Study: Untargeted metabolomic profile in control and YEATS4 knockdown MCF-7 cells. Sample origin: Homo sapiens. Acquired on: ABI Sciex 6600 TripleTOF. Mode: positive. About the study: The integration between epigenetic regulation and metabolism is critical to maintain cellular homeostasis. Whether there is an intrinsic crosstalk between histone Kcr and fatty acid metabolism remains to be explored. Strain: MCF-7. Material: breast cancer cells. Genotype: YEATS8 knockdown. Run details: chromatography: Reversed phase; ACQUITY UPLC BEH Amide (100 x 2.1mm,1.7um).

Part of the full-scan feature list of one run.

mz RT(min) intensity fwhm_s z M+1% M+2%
393.304 2.67 2.6e3 9 - - -
478.087 2.67 2.0e3 3 - - -
101.062 2.67 1.6e3 5 - - -
598.410 2.68 1.3e4 4 - - -
331.216 2.68 1.1e4 10 - - -
518.344 2.68 7.8e3 6 1 41 -
600.427 2.68 4.8e3 8 1 42 -
371.329 2.68 2.7e3 123 - - -
477.191 2.68 2.2e3 7 - - -
564.420 2.68 1.6e3 5 - - -
178.078 2.68 1.6e3 7 - - -
599.415 2.69 8.1e3 3 - - -
238.115 2.69 6.0e3 5 - - -
534.318 2.69 2.9e3 4 - - -
690.589 2.69 2.6e3 4 - - -
612.205 2.69 2.0e3 6 - - -
376.275 2.69 2.0e3 11 - - -
313.129 2.69 1.6e3 4 - - -
448.067 2.69 1.5e3 14 - - -
675.569 2.70 1.4e4 3 1 45 -
317.202 2.70 9.6e3 4 - - -
192.109 2.70 7.6e3 3 - - -
481.367 2.70 7.4e3 4 - - -
265.113 2.70 5.5e3 4 - - -
758.252 2.70 2.0e3 7 - - -
674.563 2.70 2.0e3 2 - - -
721.616 2.70 2.0e3 3 - - -
532.299 2.70 2.0e3 4 - - -
566.335 2.70 1.6e3 5 - - -
584.251 2.70 1.6e3 4 - - -
734.590 2.70 1.6e3 7 - - -
706.565 2.70 1.6e3 17 1 50 -
267.118 2.71 1.1e4 4 - - -
568.359 2.71 1.0e4 4 1 49 -
312.121 2.71 8.4e3 7 - - -
113.037 2.71 6.9e3 3 - - -
542.214 2.71 6.5e3 5 - - -
516.324 2.71 5.1e3 4 - - -
293.114 2.71 3.9e3 6 - - -
374.092 2.71 2.5e3 7 - - -
565.191 2.71 2.5e3 4 - - -
406.325 2.71 2.3e3 4 - - -
389.106 2.71 2.3e3 6 - - -
507.386 2.71 2.0e3 4 - - -
490.372 2.71 2.0e3 3 - - -
731.572 2.71 1.6e3 10 - - -
561.226 2.71 1.6e3 5 - - -
527.316 2.71 1.6e3 4 - - -
371.094 2.72 1.1e4 6 - - -
538.407 2.72 7.3e3 4 1 36 -
112.053 2.72 6.7e3 4 - - -
570.377 2.72 5.3e3 5 - - -
647.193 2.72 4.8e3 5 3 62 -
258.119 2.72 3.9e3 5 - - -
646.192 2.72 3.2e3 4 - - -
263.108 2.72 2.7e3 6 - - -
478.349 2.72 2.6e3 4 - - -
663.478 2.72 2.0e3 9 1 60 -
298.105 2.72 2.0e3 5 - - -
520.183 2.72 2.0e3 4 - - -
315.185 2.72 1.8e3 4 - - -
661.555 2.72 1.6e3 4 - - -
283.127 2.72 1.6e3 2 - - -
502.311 2.73 1.4e4 4 1 40 -
548.389 2.73 9.5e3 3 1 42 -
546.375 2.73 8.7e3 4 1 44 -
388.242 2.73 8.4e3 3 1 19 -
266.098 2.73 6.8e3 15 - - -
390.101 2.73 4.6e3 7 1 31 -
450.073 2.73 3.7e3 4 - - -
446.072 2.73 2.5e3 8 - - -
311.123 2.73 2.5e3 5 - - -
685.237 2.73 2.2e3 6 - - -
464.333 2.73 2.1e3 5 - - -
507.380 2.73 2.0e3 5 - - -
394.325 2.73 2.0e3 2 - - -
665.196 2.73 1.6e3 6 - - -
808.620 2.73 1.6e3 2 - - -
536.394 2.74 1.5e4 5 1 33 -
606.475 2.74 6.1e3 7 1 37 -
537.394 2.74 5.5e3 5 - - -
628.454 2.74 4.3e3 3 - - -
198.157 2.74 3.4e3 7 - - -
733.588 2.74 3.3e3 8 - - -
468.084 2.74 3.1e3 6 - - -
102.130 2.74 2.7e3 6 - - -
705.557 2.74 2.3e3 5 - - -
173.076 2.74 1.9e3 4 - - -
168.070 2.74 1.8e3 15 - - -
685.225 2.74 1.7e3 7 - - -
684.239 2.74 1.6e3 5 - - -
604.458 2.74 1.6e3 4 - - -
626.442 2.75 8.2e3 2 - - -
606.466 2.75 3.3e3 5 - - -
495.082 2.75 2.4e3 5 - - -
584.398 2.75 1.6e3 5 - - -
600.357 2.76 8.0e3 3 1 32 -
452.332 2.76 6.4e3 5 1 38 -
542.344 2.76 4.0e3 4 1 46 -
602.370 2.76 3.0e3 5 - - -
709.103 2.76 2.9e3 18 - - -
438.315 2.76 2.8e3 9 1 42 -
520.777 2.76 2.4e3 6 - - -
572.063 2.76 2.0e3 2 - - -
578.444 2.77 4.7e3 4 - - -
339.301 2.77 3.7e3 6 - - -
555.413 2.77 2.6e3 3 - - -
469.330 2.78 1.2e4 4 1 21 -
499.081 2.78 3.3e3 9 - - -
184.078 2.78 3.3e3 11 - - -
175.091 2.78 2.0e3 7 - - -
442.368 2.78 2.0e3 4 - - -
709.097 2.78 1.7e3 7 - - -
558.374 2.78 1.6e3 9 - - -
658.091 2.79 4.4e3 17 - - -
345.233 2.79 3.9e3 4 - - -
556.361 2.79 3.1e3 6 - - -
226.090 2.79 1.9e3 6 - - -
518.343 2.80 5.2e3 4 - - -
398.163 2.80 1.8e3 4 1 35 -
569.367 2.80 1.7e3 4 - - -
574.341 2.81 1.2e4 4 1 33 -
87.046 2.81 8.6e3 3 - - -
478.347 2.81 6.0e3 3 1 30 -
554.308 2.81 2.4e3 4 1 44 -
704.388 2.81 2.3e3 3 1 49 -
186.120 2.81 2.2e3 5 - - -
603.092 2.81 2.1e3 10 - - -
158.122 2.82 1.3e4 3 - - -
204.130 2.82 9.2e3 3 - - -
503.312 2.82 4.1e3 8 - - -
538.405 2.82 4.0e3 3 - - -
649.546 2.82 2.4e3 5 1 63 -
186.118 2.82 2.3e3 5 - - -
651.559 2.82 2.2e3 4 - - -
210.156 2.82 2.1e3 8 - - -
528.327 2.82 2.0e3 4 - - -
570.373 2.82 1.9e3 3 - - -
86.099 2.82 1.7e3 5 - - -
502.312 2.83 1.4e4 6 1 25 -
354.159 2.83 8.9e3 4 1 13 -
548.394 2.83 6.8e3 3 - - -
625.543 2.83 5.9e3 3 1 35 -
414.312 2.83 5.2e3 3 - - -
572.323 2.83 3.5e3 4 - - -
627.558 2.83 2.9e3 3 - - -
476.332 2.83 2.4e3 4 1 33 -
311.269 2.83 2.3e3 3 - - -
318.313 2.83 2.0e3 3 - - -
598.321 2.83 1.6e3 3 - - -
516.326 2.83 1.5e3 4 - - -
452.294 2.84 1.1e4 3 1 27 -
499.076 2.84 6.9e3 11 - - -
497.080 2.84 5.1e3 10 - - -
623.528 2.84 4.9e3 4 1 46 -
231.120 2.84 4.9e3 3 - - -
501.074 2.84 4.8e3 10 - - -
605.086 2.84 4.5e3 17 - - -
717.090 2.84 3.7e3 10 - - -
259.116 2.84 2.5e3 3 - - -
552.080 2.84 2.1e3 8 - - -
664.083 2.84 2.1e3 15 - - -
900.595 2.84 1.7e3 3 1 52 -
388.239 2.86 4.7e3 4 - - -
339.302 2.86 4.6e3 6 1 25 -
599.529 2.86 3.4e3 3 1 32 -
504.326 2.86 2.9e3 6 - - -
500.297 2.86 2.4e3 4 - - -
506.343 2.86 2.4e3 9 1 37 -
492.327 2.86 1.8e3 15 2 57 -
166.077 2.87 6.7e3 5 - - -
144.084 2.87 5.8e3 3 - - -
245.195 2.87 5.4e3 6 1 18 -
626.353 2.87 1.9e3 3 - - -
265.164 2.87 1.7e3 6 - - -
287.154 2.88 1.3e4 3 1 21 -
203.146 2.88 1.1e4 3 - - -
400.297 2.88 5.7e3 3 1 24 -
464.329 2.88 1.9e3 6 1 25 -
194.087 2.89 3.9e3 3 - - -
603.559 2.89 1.8e3 4 1 54 -
574.340 2.90 9.5e3 4 - - -
462.318 2.90 5.4e3 4 1 25 -
250.996 2.90 3.3e3 21 - - -
546.309 2.90 3.2e3 3 1 37 21
554.305 2.90 3.2e3 4 - - -
224.074 2.90 3.2e3 11 - - -
494.840 2.90 2.8e3 3 - - -
329.161 2.90 2.6e3 4 - - -
450.317 2.90 2.2e3 4 1 32 -
76.041 2.90 2.2e3 2 - - -
126.070 2.90 1.7e3 4 - - -
650.550 2.90 1.5e3 3 - - -
575.527 2.91 6.9e3 3 1 44 -
623.528 2.91 5.4e3 3 1 52 -
263.152 2.91 3.7e3 3 - - -
577.542 2.91 2.8e3 3 1 48 -
519.346 2.91 2.2e3 3 - - -
222.087 2.92 9.0e3 3 - - -
174.081 2.92 8.1e3 3 - - -
466.310 2.92 6.4e3 4 1 27 -
176.079 2.92 6.2e3 2 - - -
566.450 2.92 3.5e3 4 1 25 -
204.077 2.92 3.2e3 5 - - -
550.514 2.92 2.1e3 3 - - -
547.493 2.92 2.0e3 5 - - -
479.314 2.92 1.8e3 5 - - -
416.351 2.92 1.7e3 8 - - -
313.285 2.92 1.5e3 9 - - -
713.097 2.93 5.7e3 5 - - -
711.099 2.93 5.3e3 16 - - -
715.092 2.93 4.9e3 16 1 20 -
660.089 2.93 4.6e3 16 - - -
493.394 2.93 3.5e3 5 - - -
662.088 2.93 2.7e3 6 - - -
164.062 2.95 2.7e3 5 - - -
105.036 2.95 2.5e3 2 - - -
491.380 2.95 2.4e3 5 1 26 -
109.062 2.96 9.7e3 3 - - -
487.126 2.96 3.1e3 3 - - -
223.052 2.96 2.6e3 3 - - -
245.104 2.96 1.8e3 5 - - -
126.025 2.97 5.3e3 4 - - -
607.086 2.97 3.7e3 6 - - -
609.082 2.97 2.5e3 5 - - -
503.070 2.97 2.1e3 5 - - -
444.073 2.97 1.6e3 4 - - -
664.086 2.97 1.5e3 4 - - -
144.106 2.98 6.9e3 2 - - -
74.932 2.98 3.1e3 12 - - -
83.012 2.98 2.8e3 44 - - -
176.044 2.98 2.6e3 3 - - -
472.115 2.98 2.6e3 3 - - -
121.042 2.98 2.1e3 2 - - -
124.090 3.00 6.8e3 9 - - -
478.313 3.00 5.7e3 3 - - -
208.140 3.00 4.7e3 3 1 19 78
190.114 3.00 4.2e3 3 - - -
312.143 3.00 3.8e3 3 1 26 -
549.508 3.00 3.8e3 3 - - -
180.093 3.00 2.5e3 3 - - -
316.297 3.00 1.9e3 3 - - -
122.063 3.00 1.5e3 24 - - -
127.101 3.00 1.5e3 3 - - -
247.153 3.01 1.5e4 3 1 14 -
476.294 3.01 7.0e3 3 1 22 -
266.098 3.01 6.9e3 6 1 11 -
123.058 3.01 6.1e3 24 - - -
436.298 3.01 5.5e3 3 1 21 -
188.077 3.01 5.0e3 4 1 11 -
167.087 3.01 4.3e3 39 - - -
492.261 3.01 3.5e3 3 1 27 -
298.108 3.01 1.9e3 3 - - -
386.304 3.01 1.8e3 6 1 27 -
304.140 3.01 1.5e3 3 - - -
145.080 3.02 4.1e3 15 - - -
174.108 3.02 2.9e3 16 - - -
388.320 3.02 2.6e3 3 1 26 -
112.054 3.03 2.7e3 4 - - -
474.277 3.03 2.5e3 3 1 33 -
434.283 3.03 1.8e3 4 1 24 -
288.228 3.04 5.5e3 5 1 17 -
218.100 3.04 4.9e3 16 - - -
152.061 3.04 3.0e3 4 - - -
293.066 3.04 2.4e3 4 - - -
440.294 3.04 2.1e3 7 - - -
285.113 3.04 2.0e3 7 - - -
130.069 3.05 4.3e3 9 1 16 -
298.126 3.05 3.2e3 4 1 19 -
166.077 3.05 2.5e3 5 - - -
320.109 3.07 2.2e3 5 - - -
336.083 3.07 1.5e3 4 - - -
144.071 3.08 1.4e4 3 - - -
150.059 3.08 7.7e3 21 1 9 -
426.278 3.08 7.2e3 7 1 20 -
231.179 3.08 6.5e3 6 1 13 -
192.075 3.08 5.9e3 3 - - -
230.024 3.08 4.8e3 2 1 8 -
146.067 3.08 3.5e3 3 - - -
236.041 3.08 2.5e3 3 - - -
312.031 3.08 2.2e3 3 - - -
133.035 3.08 2.1e3 3 - - -
271.052 3.08 1.7e3 3 - - -
148.047 3.10 6.4e3 4 - - -
208.177 3.10 2.1e3 28 - - -
286.212 3.12 1.5e3 5 1 20 -
152.075 3.13 4.9e3 4 1 9 -
254.126 3.13 2.1e3 5 1 22 -
249.136 3.14 2.2e3 4 - - -
360.288 3.15 2.0e3 5 1 26 -
358.272 3.16 2.8e3 5 1 20 -
89.044 3.16 2.6e3 3 - - -
297.135 3.21 3.5e3 4 - - -
169.139 3.21 1.7e3 56 - - -
679.539 3.21 1.5e3 5 1 48 13
274.211 3.22 7.1e3 5 - - -
447.245 3.22 4.5e3 4 1 25 8
455.206 3.22 4.1e3 3 1 23 -
228.106 3.22 3.2e3 4 - - -
250.089 3.22 2.9e3 4 - - -
469.227 3.22 1.9e3 4 - - -
262.991 3.25 3.2e3 33 - - -
402.221 3.27 1.6e3 4 1 24 -
254.111 3.28 4.6e3 4 1 15 -
159.001 3.28 2.5e3 6 - - -
377.160 3.29 4.9e3 4 1 20 -
107.052 3.31 2.6e3 9 - - -
267.144 3.31 1.7e3 3 - - -
277.127 3.32 2.3e3 4 1 23 -
333.096 3.33 5.3e3 3 - - -
180.984 3.33 5.1e3 34 - - -
120.083 3.33 4.9e3 4 - - -
340.200 3.33 3.4e3 4 - - -
235.102 3.33 2.3e3 17 - - -
259.117 3.33 1.6e3 3 - - -
124.028 3.34 9.0e3 19 - - -
272.196 3.34 1.7e3 6 - - -
332.255 3.35 4.6e3 4 - - -
233.137 3.35 2.3e3 4 - - -
245.068 3.38 2.3e3 6 1 13 -
201.119 3.38 1.8e3 3 - - -
367.070 3.39 1.5e4 5 1 16 4
119.038 3.39 6.4e3 6 - - -
302.207 3.39 5.8e3 3 1 22 -
351.091 3.39 2.6e3 5 - - -
100.938 3.39 2.5e3 111 - - -
314.158 3.39 2.4e3 5 1 18 -
843.234 3.39 1.9e3 3 1 37 -
136.637 3.39 1.8e3 5 - - -
127.101 3.40 1.2e4 5 1 6 -
328.153 3.40 6.6e3 7 1 23 -
635.164 3.40 4.1e3 4 - - -
357.202 3.40 3.6e3 6 1 20 -
330.240 3.40 2.4e3 5 1 20 -
566.286 3.40 1.7e3 3 1 60 -
89.109 3.40 1.7e3 6 - - -
588.270 3.40 1.5e3 3 1 33 -
395.193 3.41 4.5e3 5 1 24 -
80.051 3.41 2.5e3 3 - - -
341.170 3.41 2.1e3 6 - - -
241.997 3.41 1.8e3 27 - - -
404.158 3.42 3.7e3 7 1 25 -
83.000 3.42 3.5e3 14 - - -
180.108 3.43 3.1e3 4 - - -
397.198 3.45 3.3e3 3 1 22 -
243.143 3.47 2.4e3 4 1 17 -
314.104 3.47 2.2e3 4 - - -
260.967 3.47 1.6e3 27 1 9 -
442.136 3.48 1.2e4 4 1 19 3
338.980 3.48 7.8e3 30 - - -
129.106 3.48 3.8e3 5 - - -
240.996 3.49 8.8e3 27 - - -
414.970 3.49 5.2e3 25 - - -
323.002 3.49 2.4e3 29 - - -
250.033 3.50 1.1e4 4 - - -
257.977 3.50 3.1e3 26 - - -
234.055 3.50 2.2e3 3 - - -
398.992 3.50 2.1e3 22 - - -
124.028 3.51 1.1e4 8 - - -
627.211 3.51 6.0e3 3 1 29 -
110.038 3.51 5.5e3 5 - - -
303.117 3.51 4.1e3 3 1 14 -
296.160 3.51 3.1e3 3 - - -
159.001 3.51 3.0e3 6 - - -
141.044 3.51 1.9e3 36 - - -
157.022 3.52 5.0e3 32 - - -
242.993 3.52 1.6e3 26 - - -
182.084 3.52 1.5e3 5 - - -
170.123 3.55 1.3e4 4 1 8 -
210.118 3.55 1.2e4 3 1 10 -
146.031 3.55 5.5e3 5 - - -
214.961 3.55 5.1e3 25 - - -
188.135 3.55 4.1e3 4 1 12 -
258.179 3.55 3.7e3 3 1 18 -
142.127 3.55 3.3e3 4 - - -
753.477 3.55 1.7e3 5 1 35 17
198.983 3.55 1.6e3 27 - - -
524.319 3.56 6.2e3 9 1 25 -
134.031 3.56 4.4e3 5 - - -
102.971 3.56 2.2e3 30 - - -
88.023 3.56 2.1e3 6 - - -
160.081 3.57 8.5e3 4 1 14 -
368.993 3.57 1.9e3 2 - - -
328.165 3.57 1.6e3 4 - - -
444.980 3.57 1.6e3 2 - - -
177.108 3.57 1.5e3 4 - - -
223.116 3.58 3.9e3 3 - - -
120.084 3.58 2.3e3 4 - - -
666.460 3.58 1.9e3 4 - - -
272.196 3.60 1.5e4 4 1 18 -
266.099 3.60 7.7e3 8 1 16 -
284.109 3.60 4.4e3 10 1 16 -
217.091 3.60 4.3e3 5 - - -
645.329 3.60 1.7e3 4 1 34 -
166.091 3.60 1.6e3 4 - - -
118.089 3.60 1.5e3 34 - - -
235.102 3.61 4.4e3 9 - - -
191.055 3.61 4.2e3 3 - - -
148.065 3.61 2.6e3 3 - - -
144.069 3.61 2.6e3 3 - - -
